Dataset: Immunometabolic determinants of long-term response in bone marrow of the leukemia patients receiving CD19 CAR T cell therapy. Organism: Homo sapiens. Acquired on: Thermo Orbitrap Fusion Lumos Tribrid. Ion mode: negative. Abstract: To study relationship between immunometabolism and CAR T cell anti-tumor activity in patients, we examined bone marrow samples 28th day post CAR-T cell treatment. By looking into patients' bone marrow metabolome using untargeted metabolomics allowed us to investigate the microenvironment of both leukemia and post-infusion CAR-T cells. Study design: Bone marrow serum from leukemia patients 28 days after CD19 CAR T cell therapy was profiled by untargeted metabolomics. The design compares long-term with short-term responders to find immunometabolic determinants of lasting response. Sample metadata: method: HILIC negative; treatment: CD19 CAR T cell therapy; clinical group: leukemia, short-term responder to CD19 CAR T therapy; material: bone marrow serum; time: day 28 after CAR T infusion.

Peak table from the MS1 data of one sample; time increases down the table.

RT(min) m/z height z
5.88 173.0042 1.7e5 -
5.88 169.8340 1.6e5 -
5.88 425.1724 1.3e5 -
5.88 123.0200 1.3e5 -
5.88 138.8900 1.3e5 -
5.88 163.0401 1.2e5 -
5.88 371.1049 1.2e5 -
5.88 167.8366 1.1e5 -
5.88 195.0449 1.1e5 -
5.88 108.9019 1.0e5 -
5.88 148.8637 1.0e5 -
5.88 166.8355 1.0e5 -
5.88 157.8628 7.8e4 -
5.88 110.8990 7.2e4 -
5.88 202.0301 6.9e4 -
5.88 154.8688 6.9e4 -
5.88 220.9710 6.9e4 -
5.88 227.0231 6.8e4 -
5.88 171.8315 6.5e4 -
5.88 197.0317 6.4e4 -
5.88 175.0012 6.2e4 -
5.88 263.1054 6.1e4 -
5.88 281.1295 5.9e4 -
5.89 505.2085 5.2e5 1
5.89 128.9992 3.2e5 -
5.89 261.8924 2.1e5 -
5.89 130.9962 1.9e5 -
5.89 199.1452 1.8e5 -
5.89 183.1391 1.7e5 -
5.89 267.0734 1.6e5 -
5.89 263.8894 1.2e5 -
5.89 116.0099 1.1e5 -
5.89 96.9697 7.0e4 -
5.89 256.8221 6.7e4 -
5.89 253.8268 6.5e4 -
5.89 316.1303 6.3e4 -
5.90 255.8222 9.3e5 -
5.90 257.8192 9.2e5 -
5.90 255.1351 3.5e5 1
5.90 259.8161 2.7e5 -
5.90 219.8455 1.4e5 -
5.90 221.8425 8.5e4 -
5.91 70.9460 4.1e5 -
5.91 512.1404 2.2e5 -
5.91 158.0823 1.3e5 -
5.92 73.0295 6.6e5 -
5.92 166.1325 3.3e5 -
5.95 139.9845 9.5e4 -
6.00 265.1115 1.3e5 -
6.02 87.9726 3.5e5 -
6.02 241.1194 7.1e4 -
6.05 140.9758 3.1e5 -
6.05 89.9696 2.7e5 -
6.05 193.9791 1.6e5 -
6.05 123.9493 1.1e5 -
6.05 197.9732 1.1e5 -
6.05 144.9699 1.0e5 -
6.05 108.9198 7.9e4 -
6.05 106.9227 7.4e4 -
6.06 70.9460 6.3e5 -
6.06 72.9431 5.8e5 -
6.06 87.9726 3.7e5 -
6.06 142.9729 3.2e5 -
6.06 195.9761 2.1e5 -
6.06 125.9463 1.2e5 -
6.06 74.9401 1.1e5 -
6.09 158.1187 1.8e5 -
6.09 134.8655 1.2e5 -
6.09 121.0444 4.4e5 1
6.09 121.0777 1.6e5 -
6.10 129.0557 5.9e5 1
6.10 122.0840 8.9e4 -
6.12 428.0773 6.0e5 1
6.12 194.9059 2.9e5 -
6.12 208.9345 1.2e5 -
6.12 112.9225 7.8e4 -
6.13 222.0772 4.3e5 -
6.13 160.8421 3.5e5 -
6.13 145.0618 3.4e5 -
6.13 162.8391 3.2e5 -
6.13 156.9123 2.2e5 -
6.13 159.9392 2.1e5 1
6.13 132.8679 1.7e5 -
6.13 631.2423 8.9e4 -
6.13 363.0293 8.4e4 -
6.13 210.9310 8.1e4 -
6.13 156.9446 7.3e4 -
6.14 299.0805 7.3e4 -
6.15 151.0708 2.2e5 -
6.15 619.2904 1.3e5 1
6.15 164.8362 9.2e4 -
6.15 142.0509 6.6e4 -
6.16 128.9992 6.9e5 -
6.16 223.0289 5.3e5 -
6.16 225.0261 5.3e5 -
6.16 130.9963 4.7e5 -
6.16 227.0231 1.6e5 -
6.16 152.1168 9.5e4 -
6.16 319.0559 8.7e4 -
6.16 162.9824 8.0e4 -
6.16 113.9943 6.6e4 -
6.16 132.9934 6.5e4 -
6.17 462.1776 1.8e5 1
6.17 181.0004 1.8e5 -
6.17 167.0462 8.1e4 -
6.17 129.9945 6.5e4 -
6.18 259.8162 3.9e5 -
6.18 263.8894 1.8e5 -
6.18 219.8455 1.7e5 -
6.18 144.0302 1.3e5 -
6.18 256.8221 8.3e4 -
6.18 314.0819 7.5e4 -
6.18 212.9109 6.6e4 -
6.19 244.1091 7.7e4 -
6.19 595.2903 7.4e4 -
6.19 96.9697 8.8e4 -
6.19 258.8190 7.2e4 -
6.19 253.8269 6.9e4 -
6.20 145.0619 1.7e5 -
6.20 116.0099 1.4e5 -
6.20 221.8425 1.2e5 -
6.20 171.1139 1.2e5 -
6.20 125.8999 8.2e4 -
6.20 363.0293 7.3e4 -
6.20 213.8798 5.9e4 -
6.21 428.0773 6.8e5 1
6.21 123.9020 1.9e5 -
6.21 219.0775 8.4e4 -
6.21 250.0391 6.6e4 -
6.21 187.0725 5.9e4 -
6.22 269.0546 2.8e5 1
6.22 160.9356 1.7e5 -
6.24 146.8667 3.9e5 -
6.24 144.8697 3.9e5 -
6.24 151.0612 2.5e5 -
6.24 190.0358 2.3e5 -
6.24 96.9221 2.1e5 -
6.24 307.0858 7.3e4 -
6.24 238.9130 6.4e4 -
6.24 222.0772 6.1e4 -
6.25 187.0379 6.9e5 1
6.25 347.1631 2.2e5 1
6.25 300.0396 1.8e5 -
6.25 157.0368 1.7e5 -
6.25 220.9710 1.2e5 -
6.25 157.8628 1.1e5 -
6.25 215.8609 7.4e4 -
6.25 116.9335 6.2e4 -
6.26 134.8977 6.7e5 1
6.26 265.1194 1.7e5 -
6.26 135.8979 9.0e4 -
6.26 371.1049 8.5e4 -
6.26 204.8253 7.0e4 -
6.26 96.9763 6.0e4 -
6.26 399.1661 5.9e4 -
6.27 138.8900 2.5e5 -
6.27 150.8897 9.1e4 -
6.27 112.0153 7.6e4 -
6.27 179.8407 7.2e4 -
6.27 114.9363 6.4e4 -
6.27 181.8377 6.1e4 -
6.28 153.8686 1.1e6 -
6.28 155.8657 7.1e5 -
6.28 327.0988 2.5e5 1
6.28 241.9026 2.0e5 -
6.28 173.0042 1.8e5 -
6.28 482.1023 1.6e5 1
6.28 110.8990 1.3e5 -
6.28 329.1526 7.1e4 -
6.28 162.8425 3.3e5 -
6.28 443.1564 2.4e5 -
6.28 170.0823 1.5e5 -
6.28 253.1347 1.3e5 -
6.28 172.8425 9.7e4 -
6.28 156.8658 8.6e4 -
6.28 175.0013 8.3e4 -
6.28 297.1531 6.6e4 -
6.29 166.8355 1.5e5 -
6.29 174.8396 1.0e5 -
6.29 118.8996 7.3e4 -
6.29 159.0411 7.0e4 -
6.30 239.9055 3.2e5 1
6.30 164.8392 3.1e5 -
6.30 195.0448 2.0e5 -
6.30 172.8305 2.0e5 -
6.30 108.9019 1.9e5 -
6.30 148.8638 1.3e5 -
6.30 152.8837 1.3e5 -
6.30 154.8688 1.2e5 -
6.30 150.8866 1.1e5 -
6.30 116.9311 1.1e5 -
6.30 219.8554 9.1e4 -
6.30 174.8286 8.2e4 -
6.30 214.9964 6.1e4 -
6.31 170.8332 3.6e5 -
6.31 168.8362 2.1e5 -
6.31 236.1055 1.7e5 1
6.31 116.9322 1.2e5 -
6.31 98.9719 7.0e4 -
6.31 174.9340 6.2e4 -
